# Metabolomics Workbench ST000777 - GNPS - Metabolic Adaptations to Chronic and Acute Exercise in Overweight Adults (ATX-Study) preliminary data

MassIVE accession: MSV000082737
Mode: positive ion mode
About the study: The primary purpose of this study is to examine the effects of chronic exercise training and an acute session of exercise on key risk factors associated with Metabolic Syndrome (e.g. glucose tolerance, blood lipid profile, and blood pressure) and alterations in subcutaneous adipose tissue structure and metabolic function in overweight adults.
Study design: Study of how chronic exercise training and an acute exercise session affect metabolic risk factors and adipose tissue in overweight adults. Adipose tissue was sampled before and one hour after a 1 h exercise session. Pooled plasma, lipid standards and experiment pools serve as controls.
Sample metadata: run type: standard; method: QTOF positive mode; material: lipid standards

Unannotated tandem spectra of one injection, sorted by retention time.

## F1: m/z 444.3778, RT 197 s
[59.062, 68];[59.068, 49];[89.059, 85];[102.124, 69];[121.060, 45];[121.067, 85];[133.087, 130];[165.092, 87];[175.920, 72];[177.118, 54]
[217.951, 60];[277.209, 90];[310.219, 72];[315.177, 706];[339.930, 50];[427.303, 1000];[444.381, 334]

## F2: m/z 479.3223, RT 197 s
[59.062, 134];[59.071, 52];[88.115, 308];[89.116, 81];[200.942, 26];[479.325, 1000]

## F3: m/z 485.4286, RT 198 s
[100.114, 865];[240.942, 54];[259.001, 56];[259.027, 225];[444.255, 736];[468.323, 529];[485.435, 1000]

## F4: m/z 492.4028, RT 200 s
[86.099, 49];[100.111, 54];[102.128, 1000];[251.044, 140];[307.114, 109];[363.177, 164];[419.234, 88];[433.270, 104];[475.288, 63];[475.304, 227]
[492.404, 896]

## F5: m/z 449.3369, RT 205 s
[59.063, 441];[328.961, 27];[329.032, 18];[388.979, 39];[449.337, 1000]

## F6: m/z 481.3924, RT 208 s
[88.110, 488];[100.113, 277];[198.957, 98];[255.032, 332];[257.001, 1000];[282.054, 349];[300.934, 361];[327.287, 125];[361.041, 395];[361.101, 264]
[420.889, 427];[420.984, 285];[421.274, 569]

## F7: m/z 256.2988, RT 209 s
[84.079, 79];[89.059, 124];[105.036, 113];[113.951, 227];[127.049, 42];[127.089, 115];[133.089, 248];[154.975, 132];[163.072, 348];[195.955, 143]
[239.149, 1000];[256.300, 763]

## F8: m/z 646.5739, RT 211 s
[256.301, 1000];[420.850, 50];[646.583, 217]

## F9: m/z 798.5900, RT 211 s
[149.023, 174];[261.149, 48];[279.158, 94];[391.285, 1000];[798.583, 127]

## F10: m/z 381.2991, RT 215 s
[112.924, 44];[154.933, 225];[156.942, 43];[172.943, 458];[172.978, 45];[188.896, 38];[200.969, 82];[214.947, 70];[214.992, 185];[216.939, 267]
[216.983, 30];[218.943, 40];[258.976, 44];[258.995, 49];[260.924, 160];[260.956, 519];[261.012, 33];[276.970, 23];[277.000, 45];[318.923, 24]
[320.953, 49];[320.976, 24];[320.991, 86];[321.021, 61];[321.073, 73];[381.297, 1000]

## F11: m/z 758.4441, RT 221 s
[88.108, 78];[88.116, 37];[207.028, 28];[221.087, 29];[281.053, 230];[341.016, 36];[355.079, 148];[367.217, 19];[414.267, 180];[415.044, 90]
[429.083, 224];[503.093, 110];[503.112, 22];[584.981, 95];[651.123, 25];[675.190, 25];[723.066, 106];[758.441, 1000]

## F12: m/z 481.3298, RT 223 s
[88.111, 188];[89.119, 180];[169.030, 198];[256.954, 153];[256.980, 92];[257.006, 153];[262.977, 93];[316.910, 68];[316.960, 238];[316.975, 102]
[327.290, 1000];[359.001, 72];[361.051, 290];[413.274, 116];[420.966, 196];[420.988, 117];[421.185, 235];[463.314, 287];[481.335, 502]
